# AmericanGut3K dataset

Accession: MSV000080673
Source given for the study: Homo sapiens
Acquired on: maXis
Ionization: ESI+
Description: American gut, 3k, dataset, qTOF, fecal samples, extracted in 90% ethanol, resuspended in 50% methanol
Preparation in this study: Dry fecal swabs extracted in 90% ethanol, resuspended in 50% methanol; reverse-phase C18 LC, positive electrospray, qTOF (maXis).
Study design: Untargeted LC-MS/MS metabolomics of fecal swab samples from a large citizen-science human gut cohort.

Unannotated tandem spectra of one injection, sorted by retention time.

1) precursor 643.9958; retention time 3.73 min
640.997 100
180.109 59
600.705 47
255.077 41
425.959 41
519.991 40
538.303 38
259.065 37
276.904 36
369.925 36

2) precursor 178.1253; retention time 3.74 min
178.124 100
119.047 17
116.974 7
154.066 7
91.054 6
114.970 6
133.102 6
138.119 5

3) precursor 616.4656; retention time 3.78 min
245.936 100
540.005 86
248.917 72
287.948 68
331.954 65
393.972 63
247.933 60
274.933 51
225.931 50
243.938 48

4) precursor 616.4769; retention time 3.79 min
243.941 100
245.936 93
247.933 84
289.945 81
540.005 78
331.954 74
477.987 72
246.923 56
287.946 55
455.988 49

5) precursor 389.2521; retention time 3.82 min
389.251 100
205.090 12
360.247 9
339.088 9
379.023 9
387.186 8
172.996 8
271.037 7
284.889 6
242.941 6

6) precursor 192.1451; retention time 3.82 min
152.997 100
98.060 94
145.099 94
161.065 94
112.064 91
163.111 91
173.042 91
173.132 71
175.013 71
105.963 66

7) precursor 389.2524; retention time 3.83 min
389.250 100
233.968 8
311.774 8
299.996 8
342.872 7
349.949 7
313.944 7
147.115 7
320.356 7
331.214 7

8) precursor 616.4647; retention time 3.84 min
245.937 100
246.922 56
117.090 45
477.982 43
248.916 41
243.940 41
274.938 40
558.010 39
212.915 37
269.939 36

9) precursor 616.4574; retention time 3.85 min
243.941 100
247.934 73
393.970 69
289.940 65
245.937 65
540.002 55
274.932 55
246.919 46
475.997 46
455.991 38

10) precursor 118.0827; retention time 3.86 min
118.086 100
115.056 6

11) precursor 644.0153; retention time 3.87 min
644.021 100
540.171 16
449.925 13
641.004 12
542.170 12
467.209 11
187.002 10
499.536 10
572.026 10
409.996 10

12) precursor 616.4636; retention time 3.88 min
245.940 100
247.932 78
246.922 71
393.970 58
540.008 57
413.979 50
475.991 48
212.915 47
243.942 45
289.943 45

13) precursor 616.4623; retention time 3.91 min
247.933 100
243.944 98
540.004 80
246.920 79
212.914 75
245.937 70
290.928 64
393.970 64
455.987 57
274.934 56

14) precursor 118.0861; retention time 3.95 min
118.086 100
91.053 9
80.948 8

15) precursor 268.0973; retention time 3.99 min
268.100 100
184.110 17
212.107 9
125.091 6
213.104 5
266.177 5
217.043 5
109.099 5
185.116 4
151.085 4

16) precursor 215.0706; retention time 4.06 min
215.072 100
206.066 64
190.044 49
113.962 45
212.109 44
184.112 40
116.006 34
199.053 27
169.028 26
151.932 24

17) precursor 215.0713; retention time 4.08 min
215.075 100
212.107 31
204.069 27
184.115 23
196.132 23
189.079 20
184.226 17
127.985 15
211.018 15
194.097 14

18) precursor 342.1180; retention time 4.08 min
342.119 100
268.098 62
333.117 37
334.105 31
184.113 19
269.101 19
282.074 11
329.068 11
316.083 10
134.922 10

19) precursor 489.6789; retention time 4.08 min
489.678 100
268.097 78
342.116 69
316.086 36
328.102 33
334.097 26
298.075 15
333.110 14
212.105 12
314.087 10

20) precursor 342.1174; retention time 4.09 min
342.116 100
268.101 64
333.111 35
334.100 30
314.083 23
328.104 20
335.099 13
268.071 12
283.083 12
186.919 12

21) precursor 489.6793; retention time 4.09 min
489.678 100
268.098 72
342.118 60
334.097 35
328.103 27
333.113 24
316.086 22
298.072 16
314.085 16
269.102 16

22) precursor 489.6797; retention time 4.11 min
489.678 100
342.118 78
268.096 74
334.097 36
328.102 28
333.115 24
316.086 23
184.113 17
212.108 12
269.100 10

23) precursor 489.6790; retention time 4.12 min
489.680 100
342.118 82
268.098 67
334.097 35
328.103 23
316.087 22
333.114 20
184.112 14
269.101 14
212.109 13

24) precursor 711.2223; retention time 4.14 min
416.101 100
711.220 50
398.091 41
334.097 30
316.086 28
417.105 19
298.076 14
388.069 7
336.119 7
268.097 7

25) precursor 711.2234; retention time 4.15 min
416.103 100
398.091 45
711.221 42
417.107 27
334.098 22
316.087 20
298.077 12
328.082 8
399.098 7
388.071 7

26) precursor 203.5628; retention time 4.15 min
184.110 100
196.100 38
167.072 34
198.990 34
152.990 33
156.084 32
184.911 32
121.083 30
141.121 27

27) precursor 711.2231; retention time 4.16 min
416.102 100
711.224 33
398.092 29
334.098 20
417.106 19
316.089 9
298.076 7
346.092 6
399.095 6
280.066 5

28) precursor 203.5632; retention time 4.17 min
184.115 100
180.985 41
191.068 37
190.050 29
179.085 27
85.093 25
121.018 25
164.931 22
175.148 22
196.109 21

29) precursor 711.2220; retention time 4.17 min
416.101 100
711.222 60
398.090 40
334.098 23
417.103 22
316.085 20
399.098 7
336.125 6
388.069 6
268.096 5

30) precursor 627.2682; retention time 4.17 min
624.032 100
268.098 71
314.138 32
313.132 30
336.128 30
542.006 12
623.032 10
212.108 10
625.030 10
315.145 10
